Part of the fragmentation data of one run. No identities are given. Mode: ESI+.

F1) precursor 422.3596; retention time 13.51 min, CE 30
184.0732 1, 376.2592 1, 377.2621 1, 422.3599 100

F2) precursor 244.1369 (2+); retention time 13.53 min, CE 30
57.0706 52, 62.0607 41, 81.0702 14, 92.6720 19, 112.0507 41, 113.0348 32, 163.1480 16, 180.9548 85, 198.9660 14, 226.1797 100

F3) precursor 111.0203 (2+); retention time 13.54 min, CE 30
55.0550 13, 69.0705 42, 87.0044 26, 88.0046 38, 88.5033 30, 97.0098 100, 98.0075 20, 106.0150 14, 115.9641 23, 133.9746 13

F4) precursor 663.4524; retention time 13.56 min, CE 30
55.0303 4, 57.0707 6, 104.1075 4, 184.0732 37, 383.1389 6, 439.2028 35, 440.2072 4, 495.2656 100, 496.2693 16, 551.3280 19

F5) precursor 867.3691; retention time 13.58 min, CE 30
86.0970 1, 184.0732 22, 185.0765 2, 437.1930 2, 453.1670 100, 454.1704 12

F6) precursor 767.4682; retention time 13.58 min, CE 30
69.0704 1, 71.0861 1, 81.0703 2, 86.0966 2, 95.0858 2, 109.1014 2, 184.0732 23, 437.1931 100, 438.1964 13, 577.5173 2

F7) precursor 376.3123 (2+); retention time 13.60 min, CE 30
62.0607 18, 81.0703 14, 102.0915 100, 123.1168 50, 302.1958 30, 311.2939 34, 368.3516 56, 369.3551 15, 376.3134 8, 568.4569 12

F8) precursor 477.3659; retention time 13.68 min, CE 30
81.0703 1, 85.0289 1, 95.0859 1, 176.1274 1, 184.0732 2, 250.1774 100, 251.1810 7, 337.2728 3, 437.1932 13

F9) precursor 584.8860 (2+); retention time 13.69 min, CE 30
86.0968 32, 184.0731 46, 189.0055 14, 203.0213 8, 335.1661 11, 337.1668 18, 443.2555 13, 502.3283 100, 503.3320 23, 504.3415 8

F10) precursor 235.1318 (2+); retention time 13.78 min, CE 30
57.0706 52, 83.0862 22, 104.1071 56, 136.0521 47, 163.1486 27, 170.9834 21, 179.0710 25, 193.1214 45, 194.0806 39, 235.1331 100

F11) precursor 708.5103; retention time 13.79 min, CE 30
55.0301 4, 57.0706 3, 95.0859 3, 184.0732 26, 439.2040 12, 495.2657 100, 496.2700 14, 551.3289 55, 552.3337 12, 607.3904 14

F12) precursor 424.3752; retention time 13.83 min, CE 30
95.0858 1, 184.0730 2, 424.3756 100

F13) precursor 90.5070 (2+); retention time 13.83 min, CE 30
55.0550 2, 65.0392 1, 70.0657 5, 72.0449 3, 72.0813 100, 73.0654 1, 73.0847 6

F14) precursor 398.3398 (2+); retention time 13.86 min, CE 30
57.0705 7, 71.0862 7, 86.0969 10, 109.1016 5, 119.0856 12, 120.0892 7, 184.0731 100, 264.2680 48, 265.2709 8, 298.3100 51

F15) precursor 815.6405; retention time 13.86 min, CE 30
60.0815 1, 86.0968 6, 104.1072 1, 124.9998 2, 184.0732 100, 185.0767 12, 186.0776 2

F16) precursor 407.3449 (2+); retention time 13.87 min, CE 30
57.0707 14, 69.0705 6, 71.0862 12, 86.0968 9, 95.0857 6, 124.9998 6, 184.0731 100, 185.0765 4, 264.2681 26, 265.2734 6

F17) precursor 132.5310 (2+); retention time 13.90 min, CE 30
86.0968 44, 88.0046 56, 89.0023 40, 97.0098 100, 98.0075 78, 99.5125 50, 100.5102 47, 106.0150 16, 108.5177 31, 109.5154 26

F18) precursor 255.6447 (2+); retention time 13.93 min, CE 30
57.0706 51, 71.0861 43, 81.0703 22, 85.1016 25, 95.0859 38, 109.1013 29, 119.0493 44, 135.0803 25, 190.0007 100, 191.9962 22

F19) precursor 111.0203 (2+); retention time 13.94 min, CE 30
55.0550 17, 69.0704 57, 88.0046 42, 88.5034 55, 97.0098 100, 98.0074 17, 99.5124 12, 106.0151 14, 115.9641 14, 133.9744 14

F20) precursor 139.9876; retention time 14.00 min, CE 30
57.9356 2, 74.0970 4, 94.0654 2, 98.0601 2, 98.9845 4, 100.0395 2, 100.0760 100, 112.0757 1, 116.9720 19, 139.9881 3

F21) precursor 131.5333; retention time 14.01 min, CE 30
86.0968 33, 88.0046 60, 89.0023 14, 97.0098 100, 98.0075 26, 100.0145 4, 106.0150 18, 107.0126 4, 111.0204 12, 115.9642 14

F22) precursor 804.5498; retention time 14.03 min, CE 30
59.9307 61, 125.9211 67, 188.7960 84, 781.2014 100

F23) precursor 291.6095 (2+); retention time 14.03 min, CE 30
86.4506 22, 92.6728 100, 143.3297 23, 153.5862 22, 154.6380 28, 182.8019 24, 209.7721 29, 355.1847 29, 445.2617 28, 565.4064 27

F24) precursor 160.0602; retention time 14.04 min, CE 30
60.8790 100, 65.0580 80, 96.5927 90, 112.0307 89, 148.3050 97

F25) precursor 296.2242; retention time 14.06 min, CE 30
61.5789 87, 68.3934 82, 76.1843 80, 82.1603 93, 84.8685 84, 88.9069 81, 93.4849 97, 143.9800 97, 215.5619 100

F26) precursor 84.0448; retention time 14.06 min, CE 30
55.6536 92, 63.2678 84, 69.5231 100

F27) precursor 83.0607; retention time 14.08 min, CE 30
50.1771 75, 50.4164 88, 55.6803 100, 80.1288 92

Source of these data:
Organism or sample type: Mus musculus
Instrument: Thermo Q Exactive Orbitrap
Strain: C57BL/6
Material: kidney
Method: positive mode
Treatment: unilateral ischemia-reperfusion (UIR)
Time: day 21 after surgery
Run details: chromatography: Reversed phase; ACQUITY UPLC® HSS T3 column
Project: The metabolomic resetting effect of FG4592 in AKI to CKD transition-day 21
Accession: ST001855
